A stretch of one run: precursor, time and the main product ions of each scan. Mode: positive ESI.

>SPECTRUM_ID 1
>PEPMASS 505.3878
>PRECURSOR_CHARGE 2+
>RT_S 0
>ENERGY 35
173.4583 100
133.0851 94
177.1113 43
362.2207 32
199.1244 28
221.1375 23
503.3046 20
263.5642 16
322.3401 14
731.1306 14
222.6154 13
485.6868 13
235.5923 13
397.6564 13
816.0092 13
162.5575 12
170.7417 12
295.6649 12
149.8477 10
124.2661 9
102.7730 8
100.4676 7

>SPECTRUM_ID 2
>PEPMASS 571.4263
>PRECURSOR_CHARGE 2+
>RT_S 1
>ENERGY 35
173.4597 100
133.0851 70
177.1114 31
221.1371 20
309.1884 14
949.7161 14
563.4138 13
697.4443 10
199.1247 9
342.3446 9
779.1772 9
185.6090 9
117.0902 9
197.8330 8
175.8744 8
275.5200 8
158.4951 8
183.4561 8
118.0934 6
125.7045 6
122.5794 6
111.0589 6

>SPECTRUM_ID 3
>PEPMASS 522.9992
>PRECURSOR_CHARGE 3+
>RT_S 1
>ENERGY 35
133.0852 100
173.4605 44
177.1114 42
147.3618 37
199.1242 29
913.6410 26
147.3432 26
147.3532 25
550.5120 24
379.2745 23
237.6822 23
341.3474 22
873.7775 22
173.6193 21
280.8911 21
209.2018 21
331.8448 21
147.3710 20
350.8523 19
147.3792 19
138.3821 19
166.1368 18
175.7994 18
134.1396 17
149.0903 15
157.7000 15

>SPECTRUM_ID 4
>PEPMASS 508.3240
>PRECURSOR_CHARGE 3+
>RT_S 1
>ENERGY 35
173.4621 100
491.4286 61
133.0851 30
177.1113 27
1272.1980 10
461.6298 9
680.9796 9
152.0317 9
651.3097 9
443.1288 9
1033.3452 9
181.8023 8
257.0659 8
153.9114 7
175.3463 7
181.4438 7
179.6855 7

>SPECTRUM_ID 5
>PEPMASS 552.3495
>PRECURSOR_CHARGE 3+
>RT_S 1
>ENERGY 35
535.4551 100
177.1114 45
173.4610 37
221.1376 26
316.2824 20
648.0306 20
690.3028 19
494.6593 17
374.1263 17
204.9011 17
446.1883 16
215.4205 15
136.5560 12

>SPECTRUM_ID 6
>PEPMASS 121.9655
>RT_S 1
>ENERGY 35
94.0647 100
64.0211 64

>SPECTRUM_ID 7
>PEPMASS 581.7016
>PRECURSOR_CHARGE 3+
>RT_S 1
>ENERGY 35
173.4582 100
537.5336 30
177.1113 19
1134.1769 13
282.2775 13
646.1620 12
1585.2886 12
252.9448 11
516.0278 11
631.5325 11
1650.6720 11
533.9877 10
260.3070 9
536.4552 9

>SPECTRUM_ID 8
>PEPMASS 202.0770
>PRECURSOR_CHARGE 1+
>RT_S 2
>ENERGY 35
202.0768 100
140.9206 3
161.8605 3
162.9374 3

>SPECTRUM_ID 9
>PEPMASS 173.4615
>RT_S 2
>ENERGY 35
51.7934 100
73.2357 99
84.0404 97
142.7034 96
91.2290 95
101.1219 95
145.0605 91
102.3000 89

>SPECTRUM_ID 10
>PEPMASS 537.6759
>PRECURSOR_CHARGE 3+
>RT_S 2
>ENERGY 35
282.2780 100
173.4610 97
281.2939 54
299.3042 50
177.1116 25
221.1373 24
1027.7748 15
989.6183 14
1094.1249 14
867.4492 14
235.8309 13
645.6323 13
402.1515 13
256.1657 12
171.8781 12
198.2475 11
162.6382 10
151.3028 9

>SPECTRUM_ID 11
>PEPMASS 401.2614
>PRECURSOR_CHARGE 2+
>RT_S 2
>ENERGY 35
173.4574 100
173.4666 35
133.0851 26
89.0591 17
336.0282 14
322.0372 13
250.4685 12
210.9527 11
166.3712 11
113.8114 9
133.3463 9
98.1600 8
92.4028 7
99.6298 7
113.0138 7
96.0634 7
94.3172 6
89.9994 6
97.8304 6

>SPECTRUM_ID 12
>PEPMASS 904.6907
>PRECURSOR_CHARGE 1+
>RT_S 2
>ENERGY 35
133.0853 100
428.2737 75
177.1114 75
354.9816 74
572.1395 73
493.7267 72
483.3520 68
328.3182 67
224.8128 61
104.0176 51
135.1229 47
122.0340 46

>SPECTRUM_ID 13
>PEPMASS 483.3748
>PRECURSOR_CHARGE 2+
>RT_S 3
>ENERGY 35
173.4649 100
133.0852 76
173.4554 69
340.2074 23
536.0892 23
941.4027 20
373.1950 18
327.2577 18
221.1378 18
686.3280 18
285.4045 17
227.6535 17
213.2305 16
194.7900 15
166.1667 14
117.0903 14
159.4599 14
142.0226 13
152.5299 12
115.5982 11
111.1814 11

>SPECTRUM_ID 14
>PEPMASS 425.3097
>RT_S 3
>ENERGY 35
89.0592 100
349.0931 61
207.0532 58
139.0722 57
117.0902 56
309.1304 56
344.9504 51
100.0570 46

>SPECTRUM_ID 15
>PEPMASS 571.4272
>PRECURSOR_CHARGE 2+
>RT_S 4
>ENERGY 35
173.4618 100
133.0851 97
177.1110 45
221.1368 21
203.8088 18
203.0484 17
437.2717 17
117.0902 16
350.6617 16
296.6687 16
203.5107 15
210.5696 15
214.0281 15
137.6121 14
135.0008 13
154.9346 13
143.6636 12
161.6895 12

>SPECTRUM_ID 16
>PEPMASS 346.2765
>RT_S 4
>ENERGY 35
75.0256 100
93.0362 84
304.2285 70
286.2183 38
70.0682 29
328.2163 25
129.9466 22
107.1126 22
170.1865 21
75.9260 21

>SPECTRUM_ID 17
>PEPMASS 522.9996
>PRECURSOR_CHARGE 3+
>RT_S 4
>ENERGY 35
133.0852 100
173.4595 81
177.1114 28
706.0755 24
1019.3523 23
1415.6425 21
1321.2754 20
1217.4198 20
238.5719 19
411.0200 18
162.7949 18
172.4343 18
169.5321 17
138.1031 14
134.0887 14

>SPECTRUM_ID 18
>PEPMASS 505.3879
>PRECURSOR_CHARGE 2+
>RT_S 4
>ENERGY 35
173.4634 100
133.0851 60
177.1113 37
221.1367 22
362.2217 17
243.1499 16
199.1244 14
591.3553 14
192.7636 13
547.3315 12
855.8057 12
564.3575 12
323.2927 11
580.8611 10
208.5153 10
407.8527 10
319.3934 10
179.8655 9
144.3801 9
249.9360 8
146.5281 8
113.5897 7
122.7371 7
116.9842 7
122.3904 6
133.9319 6
106.3923 6
107.1627 6

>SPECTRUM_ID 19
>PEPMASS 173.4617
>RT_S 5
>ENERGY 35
173.4592 100
122.6576 11
59.3081 10
55.2387 9
56.9121 9
95.6272 9
61.7261 9
149.4093 9
54.8034 9
52.7532 9
128.2750 9
168.1562 9
105.6471 9
114.4192 8
161.6728 8
59.3784 8
52.5865 7

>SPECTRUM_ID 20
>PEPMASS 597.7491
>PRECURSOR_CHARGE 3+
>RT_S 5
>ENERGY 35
580.4833 100
173.4572 98
173.4659 88
1754.9882 58
618.7003 57
424.9081 49
330.7111 48
205.4035 46
235.4394 45
282.0724 43
178.4521 42
208.0390 40

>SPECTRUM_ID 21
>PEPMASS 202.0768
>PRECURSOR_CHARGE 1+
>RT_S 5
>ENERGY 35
202.0768 100
102.0911 3
76.9235 3
154.1598 3

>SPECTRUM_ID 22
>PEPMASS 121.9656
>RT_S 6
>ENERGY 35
93.0569 100
77.9854 76
105.0326 74
75.8955 65

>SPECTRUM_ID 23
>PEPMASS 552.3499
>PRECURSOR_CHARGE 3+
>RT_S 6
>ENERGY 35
173.4569 100
535.4544 99
177.1111 49
173.4661 40
1099.1360 33
432.8568 32
409.1111 32
221.1370 32
234.2446 30
1543.1128 29
507.9443 29
238.2654 28
1508.9343 27
357.6484 26
462.3710 25
136.3488 25
214.1743 25
217.2157 22
196.3213 22

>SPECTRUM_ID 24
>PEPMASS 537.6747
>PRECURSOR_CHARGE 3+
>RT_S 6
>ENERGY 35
282.2779 100
173.4653 41
173.4556 34
299.3044 30
281.2928 22
177.1111 21
221.1374 16
282.2959 13
1351.2765 12
409.4244 10
709.0716 10
478.2401 10
246.6171 9
211.1298 9
553.9963 9
337.6810 8
139.7810 8
153.3908 8
149.3705 8
146.6326 8
140.8656 7
158.1976 7
139.1811 7

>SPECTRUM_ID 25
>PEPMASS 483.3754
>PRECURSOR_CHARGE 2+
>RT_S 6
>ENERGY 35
173.4634 100
133.0852 37
173.4539 21
177.1112 15
283.1734 14
595.5662 9
277.2580 9
221.1386 8
395.6254 8
347.3334 8
201.0884 8
253.5708 8
225.6947 7
175.7667 6
99.7227 6
125.7649 6
124.8196 5
109.7690 5
109.3317 5
114.2140 5
104.8359 4
106.2309 4
109.6480 4
107.2146 4

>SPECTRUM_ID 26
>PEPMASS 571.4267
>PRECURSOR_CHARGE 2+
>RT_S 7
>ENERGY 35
133.0852 100
177.1109 44
173.4633 30
221.1377 20
409.6377 19
473.1269 18
327.7028 18
309.1883 18
342.0499 17
204.0981 17
762.6550 17
399.0023 15
134.0886 15
149.7760 15
266.2171 15
146.5559 13

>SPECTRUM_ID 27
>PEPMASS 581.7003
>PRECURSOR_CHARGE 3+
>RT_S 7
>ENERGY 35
173.4581 100
177.1113 23
537.5321 16
173.4672 14
282.2779 14
1017.0320 11
1349.1940 11
618.3012 11
511.3088 11
668.8210 11
430.5516 11
381.4883 11
231.4052 10
1124.0790 10
221.1377 10
217.8244 10
205.6317 10
193.1887 9
170.7613 9
157.3250 9
182.3327 9
146.7023 9
149.1989 8
198.7142 8

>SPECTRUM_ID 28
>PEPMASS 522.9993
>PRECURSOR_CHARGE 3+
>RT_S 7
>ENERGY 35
173.4579 100
133.0851 69
177.1113 42
199.1242 24
173.4672 23
221.1376 22
705.7591 17
391.1514 17
421.8168 15
1237.3293 15
301.1367 15
205.1265 14
292.4336 13
382.6729 13
218.5586 13
163.0598 13
319.1579 13
176.8735 12
196.9023 12
231.8538 12
195.4317 12
195.8450 11
149.3250 10

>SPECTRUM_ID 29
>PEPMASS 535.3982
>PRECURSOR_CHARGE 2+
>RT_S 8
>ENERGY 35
173.4601 100
133.0851 58
177.1111 24
599.8027 18
347.7263 18
282.1325 16
361.5885 16
288.4211 16
222.6682 16
406.7507 15
184.2777 13
107.1825 13
144.9489 12
134.8727 12
133.0247 11
107.2678 11
119.5746 11
133.0797 11
116.1859 10
102.8536 10
103.6112 9
105.5216 9
106.9612 8
103.9298 8

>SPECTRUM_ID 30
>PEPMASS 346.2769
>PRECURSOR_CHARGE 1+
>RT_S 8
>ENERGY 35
304.2289 100
93.0361 82
75.0256 54
117.0724 37
116.0518 22
97.9409 19
237.1510 19
338.7894 19
185.1145 17

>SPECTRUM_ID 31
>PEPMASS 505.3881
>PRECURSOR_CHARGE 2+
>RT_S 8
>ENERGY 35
173.4582 100
133.0852 93
177.1111 59
362.2220 32
221.1368 21
199.1242 17
503.3035 14
547.3284 14
547.5105 13
243.1497 12
250.1253 11
748.7482 11
298.1510 11
340.7052 11
309.1869 10
149.3356 10
151.0709 9
193.7459 9
131.4250 9
153.0133 8
119.0657 7

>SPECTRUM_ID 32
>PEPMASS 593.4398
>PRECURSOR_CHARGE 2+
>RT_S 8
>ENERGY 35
173.4581 100
133.0852 25
173.4670 21
586.8368 14
177.1112 14
998.9208 13
178.1147 11
256.6218 10
169.4325 10
525.8887 10
109.8050 9
132.6311 8
121.3295 7
115.6512 7
111.4906 7
113.2767 6

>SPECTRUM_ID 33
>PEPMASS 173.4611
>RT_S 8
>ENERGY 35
173.4582 100
76.5358 51
84.2412 49
75.6164 48
74.1658 45
54.9591 44
122.7217 44
140.0764 43
116.3701 41
109.3031 40

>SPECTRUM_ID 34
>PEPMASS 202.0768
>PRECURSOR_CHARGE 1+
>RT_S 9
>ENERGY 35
202.0767 100
173.4581 18
173.4661 11
173.4521 6
100.1615 3
173.4407 3
137.8014 3
125.4897 3
63.0262 3

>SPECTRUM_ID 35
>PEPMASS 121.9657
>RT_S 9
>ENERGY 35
93.0567 100
94.0646 99
56.9243 82
113.9398 79

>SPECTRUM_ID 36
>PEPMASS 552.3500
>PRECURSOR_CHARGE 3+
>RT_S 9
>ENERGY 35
173.4634 100
535.4555 71
177.1114 43
221.1369 29
173.4544 14
1267.0775 13
1137.7513 13
457.8821 11
395.7947 11
805.0093 11
251.9910 11
137.5526 10
169.7464 10
156.4599 9
220.3932 9

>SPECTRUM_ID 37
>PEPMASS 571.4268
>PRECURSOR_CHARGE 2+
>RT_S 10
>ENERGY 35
133.0852 100
177.1111 61
173.4596 38
563.4146 29
905.6949 26
313.2596 19
993.7432 19
385.3639 17
279.8059 17
433.8526 16
310.1352 16
371.8641 16
221.1382 16
393.2473 15
197.3383 15
207.7431 15
252.3309 14
134.0884 14
128.2824 13
132.6901 13
124.8162 12
135.2057 11
109.0618 11
117.0905 10

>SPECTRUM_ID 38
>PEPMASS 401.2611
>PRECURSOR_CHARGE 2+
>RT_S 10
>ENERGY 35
173.4648 100
173.4553 65
89.0592 41
498.6763 22
215.8759 20
133.0851 20
130.3648 19
173.0432 18
208.3860 17
189.8509 17
156.0240 16
150.4197 16
119.1582 14
114.6112 14
110.6597 13
99.8001 13
109.4756 12
91.5761 10

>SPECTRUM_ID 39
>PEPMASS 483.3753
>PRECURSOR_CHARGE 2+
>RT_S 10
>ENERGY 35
133.0851 100
173.4617 86
147.3593 50
283.1740 49
147.3692 48
147.3491 46
147.3200 36
178.3787 36
639.8190 35
533.5067 34
385.5663 33
147.3781 33
362.9982 33
153.1730 29
131.0535 29
154.4265 28
147.4514 28
136.8054 27
136.0110 27
144.8499 26
131.3204 25
122.3724 24
105.1845 22
102.6839 20

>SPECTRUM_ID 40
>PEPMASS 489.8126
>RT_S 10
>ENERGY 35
89.0593 100
133.0853 48
259.7732 46
130.0200 45
221.1366 45
325.2307 44
155.0983 44
177.1117 43
272.2982 39
208.7847 39
198.9038 39
330.2724 37
319.7798 37
69.9872 36

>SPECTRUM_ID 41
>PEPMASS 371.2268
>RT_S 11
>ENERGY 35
89.0593 100
84.0058 67
105.8696 66
226.2051 62
173.8749 62
268.2624 58
126.8507 57
216.9859 57
333.7903 51

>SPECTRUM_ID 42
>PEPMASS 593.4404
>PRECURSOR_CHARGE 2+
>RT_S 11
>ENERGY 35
173.4561 100
173.4659 80
133.0853 35
177.1112 18
342.5539 14
942.2828 14
1079.1110 14
256.7969 13
694.2014 13
612.3417 13
292.1802 12
358.6779 12
300.4989 11
150.2688 9
120.8640 9
117.4641 9
115.2408 8
119.0365 8
128.7905 8

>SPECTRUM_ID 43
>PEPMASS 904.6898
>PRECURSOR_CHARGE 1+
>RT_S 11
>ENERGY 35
133.0850 100
509.0627 80
236.7733 77
157.2059 64
221.8301 63
145.0302 60
126.9629 54

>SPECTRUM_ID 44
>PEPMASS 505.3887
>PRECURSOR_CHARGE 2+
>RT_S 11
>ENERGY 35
133.0852 100
177.1114 57
173.4640 33
362.2214 30
221.1365 24
471.2023 16
459.2784 16
652.4108 16
742.2693 16
547.3329 15
199.1241 15
431.3746 15
635.3771 14
929.6618 14
341.3412 14
432.6989 13
173.4563 13
440.0342 13
164.9190 13
243.1502 12
107.3680 9
129.0146 9
142.7248 9
104.1673 7

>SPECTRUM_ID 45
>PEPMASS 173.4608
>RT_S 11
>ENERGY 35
108.1490 100
152.4006 99
64.8456 94
156.3750 90
90.8906 90
97.7935 87
74.4644 84

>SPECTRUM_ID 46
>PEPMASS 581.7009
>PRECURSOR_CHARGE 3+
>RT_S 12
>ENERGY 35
173.4617 100
177.1110 17
221.1374 16
1258.4196 15
739.3081 13
1530.2036 12
1558.8843 12
243.1512 11
285.1520 11
304.5580 11
144.5430 10
287.3449 10
180.7360 10
204.1937 10
161.9810 9
164.8431 9

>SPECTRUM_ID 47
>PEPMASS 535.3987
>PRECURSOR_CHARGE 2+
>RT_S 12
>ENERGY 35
173.4561 100
173.4657 87
133.0853 48
546.7276 20
177.1120 18
580.9841 17
171.7208 17
807.6049 17
328.8173 16
365.4876 16
240.5697 15
191.7106 15
110.7012 14
143.9114 14
172.2978 13
156.0126 12
113.0964 12
142.9586 12
139.5573 11
111.1254 10
103.6810 9
106.7748 9

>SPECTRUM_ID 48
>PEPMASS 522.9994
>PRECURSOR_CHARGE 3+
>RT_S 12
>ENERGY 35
173.4636 100
133.0852 50
177.1111 37
173.4545 29
743.5271 17
1220.4688 17
188.9265 16
207.8212 16
1054.4160 15
468.2060 15
747.9152 15
219.9847 14
190.9141 12
178.5429 11
159.1581 11
136.8985 11
136.1207 10
132.4399 10

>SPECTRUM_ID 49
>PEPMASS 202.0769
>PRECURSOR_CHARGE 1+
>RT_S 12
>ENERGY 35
202.0767 100
173.4602 12
58.6077 4
98.7291 4
153.7888 4
159.1223 4
104.6673 4
103.2876 3
125.0317 3
124.7253 3
179.5832 3
69.7996 3
66.7541 3
80.3248 3
52.4542 3
52.7489 3

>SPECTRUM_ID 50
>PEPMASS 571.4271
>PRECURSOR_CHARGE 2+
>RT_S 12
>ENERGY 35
173.4637 100
133.0852 81
177.1113 41
173.4546 25
221.1376 15
178.1153 13
905.6915 13
375.9454 12
653.4094 12
117.0905 12
511.6205 12
939.9440 11
587.4979 11
775.6958 11
230.1522 11
428.7615 11
217.6106 11
199.1244 11
514.8643 10
216.0127 10
208.0500 10
283.6447 10
172.3494 10
247.8513 10
204.8023 8
140.3799 8
113.7719 7
118.2782 7

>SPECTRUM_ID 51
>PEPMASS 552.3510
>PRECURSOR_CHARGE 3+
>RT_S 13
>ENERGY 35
535.4551 100
177.1113 49
173.4593 38
283.1740 30
221.1368 28
1340.9407 26
1166.5345 25
1072.8802 24
395.9597 22
683.1160 21
1091.7144 21
521.5708 21
244.7808 20
436.3036 20
619.8610 20
374.5851 19
498.7225 19
1200.2144 19
234.5631 19
241.6322 18
140.8597 15
161.4073 15
136.7885 13

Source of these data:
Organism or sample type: Homo sapiens
Instrument: Obitrap ID-X Tribrid
Material: tibial bone
Method: HILIC, positive ESI, metabolomics
Decomposition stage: Skeletonised
Clinical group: deceased body donor
Time: 834 days post-mortem
Title: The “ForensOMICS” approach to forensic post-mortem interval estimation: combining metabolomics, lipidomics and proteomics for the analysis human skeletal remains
